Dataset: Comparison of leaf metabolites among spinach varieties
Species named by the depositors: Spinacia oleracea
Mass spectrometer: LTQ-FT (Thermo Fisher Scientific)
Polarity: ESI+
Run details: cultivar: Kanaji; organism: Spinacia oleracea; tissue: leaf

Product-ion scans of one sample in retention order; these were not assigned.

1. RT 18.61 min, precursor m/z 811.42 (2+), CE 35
strong, above 50% of base peak	736.91
medium, 10-50%	680.37; 722.81; 788.43; 1165.53
weak, below 10%	666.20; 666.94; 679.76; 728.00; 738.02; 793.59; 995.44; 1066.49; 1164.52; 1166.54; 1222.55

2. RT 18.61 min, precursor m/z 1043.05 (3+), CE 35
strong, above 50% of base peak	1009.00; 1012.47; 1018.11; 1482.86
medium, 10-50%	983.15; 988.90; 999.83; 1016.14; 1022.17; 1024.67; 1027.79; 1028.39; 1370.40; 1398.91; 1428.19; 1445.31; 1452.10; 1487.23

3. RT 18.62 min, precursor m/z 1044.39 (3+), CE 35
strong, above 50% of base peak	989.73; 1009.78; 1018.82; 1019.54; 1028.78
medium, 10-50%	964.63; 987.53; 1009.06; 1013.33; 1020.71; 1023.02; 1024.90; 1026.15; 1029.47; 1428.56; 1429.42; 1483.71; 1484.55

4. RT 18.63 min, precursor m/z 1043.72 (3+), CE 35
strong, above 50% of base peak	989.12; 1018.41; 1028.13
medium, 10-50%	958.71; 980.25; 983.63; 986.66; 999.95; 1006.95; 1009.05; 1012.60; 1019.15; 1022.73; 1025.54; 1028.75; 1371.23; 1428.09; 1480.71

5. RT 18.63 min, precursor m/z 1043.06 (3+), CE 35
strong, above 50% of base peak	989.10; 1018.13
medium, 10-50%	983.28; 986.35; 1003.41; 1006.42; 1008.98; 1012.28; 1024.33; 1025.48; 1028.10; 1361.41; 1370.08; 1427.43; 1428.15; 1445.50; 1452.02; 1480.48

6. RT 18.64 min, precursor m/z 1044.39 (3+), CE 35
strong, above 50% of base peak	989.21; 1004.06; 1012.86; 1013.47; 1018.59; 1019.21; 1028.49; 1483.88
medium, 10-50%	983.88; 987.56; 989.96; 995.96; 1009.47; 1010.15; 1023.00; 1029.17; 1428.71; 1452.84

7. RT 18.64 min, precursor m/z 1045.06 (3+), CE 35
strong, above 50% of base peak	990.12; 1004.15; 1010.02; 1013.52; 1019.22; 1019.91; 1028.92; 1029.61; 1429.51; 1485.02
medium, 10-50%	964.97; 981.15; 987.62; 996.48; 1007.06; 1023.57; 1372.12; 1481.87

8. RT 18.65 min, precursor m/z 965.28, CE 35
strong, above 50% of base peak	452.19; 739.73; 771.20; 869.97; 876.28; 923.82; 929.11; 947.81
medium, 10-50%	317.76; 530.17; 723.36; 741.11; 756.09; 761.12; 784.30; 784.97; 865.37; 946.85

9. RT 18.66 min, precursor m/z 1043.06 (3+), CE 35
strong, above 50% of base peak	988.92; 1003.37; 1008.61; 1012.17; 1018.21; 1025.82; 1028.70; 1474.01; 1482.73
medium, 10-50%	964.06; 974.51; 979.48; 986.65; 1027.86; 1311.08; 1427.72; 1451.89; 1480.08

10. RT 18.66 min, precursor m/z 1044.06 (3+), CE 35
strong, above 50% of base peak	989.45; 1003.67; 1018.82; 1428.45
medium, 10-50%	964.73; 987.09; 996.25; 997.14; 1000.84; 1007.55; 1009.28; 1012.49; 1014.41; 1026.32; 1028.20; 1028.98; 1371.38; 1483.52

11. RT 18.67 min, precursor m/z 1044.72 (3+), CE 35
strong, above 50% of base peak	990.02; 1009.85; 1019.37
medium, 10-50%	983.98; 996.17; 1003.88; 1007.63; 1013.14; 1013.96; 1018.66; 1023.00; 1026.60; 1028.46; 1029.32; 1371.70; 1429.14; 1446.70; 1484.12

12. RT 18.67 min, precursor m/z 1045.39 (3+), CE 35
strong, above 50% of base peak	1010.75; 1020.05
medium, 10-50%	948.34; 959.52; 962.33; 978.97; 990.21; 990.85; 1014.06; 1015.44; 1018.68; 1021.46; 1027.34; 1029.47; 1030.15; 1372.89; 1482.67; 1485.11

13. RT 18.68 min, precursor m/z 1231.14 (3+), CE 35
strong, above 50% of base peak	1043.69; 1489.59
medium, 10-50%	575.16; 764.22; 840.46; 843.82; 1203.88; 1492.31

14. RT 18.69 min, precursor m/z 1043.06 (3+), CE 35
strong, above 50% of base peak	989.20; 1012.38; 1013.08; 1018.36; 1028.30; 1483.32
medium, 10-50%	945.97; 968.32; 977.09; 982.21; 983.22; 989.96; 1009.05; 1009.66; 1427.81; 1428.62; 1452.09; 1474.77

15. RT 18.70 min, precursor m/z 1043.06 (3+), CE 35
strong, above 50% of base peak	1012.24; 1018.06; 1427.64
medium, 10-50%	965.53; 969.92; 986.56; 988.77; 1005.42; 1006.35; 1008.81; 1022.35; 1023.98; 1027.72; 1326.83; 1370.18; 1451.72; 1480.33; 1482.83

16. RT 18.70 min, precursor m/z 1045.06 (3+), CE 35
strong, above 50% of base peak	1019.34; 1029.36
medium, 10-50%	959.45; 971.11; 982.26; 987.82; 990.37; 1004.25; 1007.78; 1010.22; 1013.17; 1013.91; 1023.50; 1026.66; 1372.20; 1429.28; 1429.90; 1484.74

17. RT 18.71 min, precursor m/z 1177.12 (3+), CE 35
strong, above 50% of base peak	1095.52
medium, 10-50%	1042.62; 1085.26; 1139.39
weak, below 10%	1115.15

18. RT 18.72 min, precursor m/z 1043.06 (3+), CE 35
strong, above 50% of base peak	989.21; 1009.49; 1012.76; 1018.73; 1022.55; 1028.63
medium, 10-50%	969.55; 983.37; 994.93; 995.85; 999.56; 1003.82; 1014.54; 1018.07; 1370.74; 1402.54; 1428.09; 1483.59

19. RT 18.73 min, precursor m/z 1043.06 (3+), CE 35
strong, above 50% of base peak	988.89; 1008.80; 1012.42; 1018.08; 1028.38; 1483.08
medium, 10-50%	952.21; 963.70; 979.89; 982.92; 995.20; 1003.16; 1019.26; 1024.17; 1025.47; 1027.76; 1427.86; 1474.38

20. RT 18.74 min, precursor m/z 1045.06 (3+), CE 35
strong, above 50% of base peak	1019.41
medium, 10-50%	964.76; 969.20; 983.98; 985.51; 990.27; 1004.37; 1007.38; 1009.94; 1010.71; 1013.85; 1023.67; 1027.00; 1028.77; 1029.56; 1371.99; 1429.31; 1484.69

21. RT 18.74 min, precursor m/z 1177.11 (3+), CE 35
strong, above 50% of base peak	1014.41

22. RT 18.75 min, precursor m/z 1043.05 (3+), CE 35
strong, above 50% of base peak	989.34; 1012.92; 1018.41; 1022.80; 1028.35
medium, 10-50%	958.45; 964.30; 980.05; 981.87; 1005.72; 1009.11; 1012.10; 1019.46; 1025.93; 1419.21; 1427.97; 1445.68; 1452.61

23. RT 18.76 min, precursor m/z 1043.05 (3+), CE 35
strong, above 50% of base peak	1012.29; 1018.07
medium, 10-50%	963.97; 969.96; 978.79; 983.16; 989.05; 995.43; 1022.39; 1024.11; 1025.62; 1027.77; 1285.44; 1370.47; 1427.90; 1444.96; 1480.30; 1482.78

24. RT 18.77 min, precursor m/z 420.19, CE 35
strong, above 50% of base peak	258.91; 295.11; 402.43
medium, 10-50%	223.20; 240.85; 258.13; 270.34; 271.07; 294.35; 401.16
weak, below 10%	133.08; 205.04; 222.55; 235.13; 240.06; 252.32; 253.21; 288.02

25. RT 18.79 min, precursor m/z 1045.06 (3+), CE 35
strong, above 50% of base peak	990.00; 1010.12; 1013.44; 1019.26; 1019.87; 1029.59
medium, 10-50%	984.16; 996.57; 1004.46; 1015.40; 1026.25; 1028.90; 1371.88; 1429.32; 1453.64; 1481.90; 1484.29; 1485.16

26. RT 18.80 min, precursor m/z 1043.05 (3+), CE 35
strong, above 50% of base peak	983.66; 989.36; 1009.67; 1012.62; 1018.06; 1018.72; 1028.29; 1483.23
medium, 10-50%	963.63; 967.86; 976.10; 986.84; 995.29; 1003.65; 1006.46; 1009.01; 1371.13; 1479.76

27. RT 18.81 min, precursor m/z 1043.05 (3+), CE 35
strong, above 50% of base peak	1008.97; 1012.43; 1018.13
medium, 10-50%	957.58; 963.61; 988.72; 994.80; 997.14; 1006.39; 1014.76; 1022.52; 1028.29; 1370.09; 1398.54; 1427.76; 1442.01; 1445.44; 1482.54

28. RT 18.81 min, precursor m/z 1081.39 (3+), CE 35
strong, above 50% of base peak	1008.57; 1012.74; 1018.46; 1021.56; 1027.68; 1037.71; 1066.76
medium, 10-50%	1003.79; 1006.91; 1025.00; 1025.84; 1028.58; 1033.82; 1043.66; 1056.65; 1064.31; 1485.87; 1540.73

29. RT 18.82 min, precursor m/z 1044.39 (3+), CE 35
strong, above 50% of base peak	989.73; 1009.72; 1018.80; 1023.24; 1029.11; 1484.21
medium, 10-50%	977.78; 983.55; 987.39; 1004.09; 1006.56; 1012.83; 1019.53; 1025.83; 1371.76; 1428.48; 1429.31; 1446.46

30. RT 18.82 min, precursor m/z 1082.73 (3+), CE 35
strong, above 50% of base peak	1018.89; 1022.07; 1028.23; 1038.08; 1056.92; 1067.33
medium, 10-50%	1008.87; 1009.74; 1012.76; 1034.58; 1044.07; 1060.96; 1064.70; 1066.73; 1428.38; 1485.94; 1486.65; 1541.33
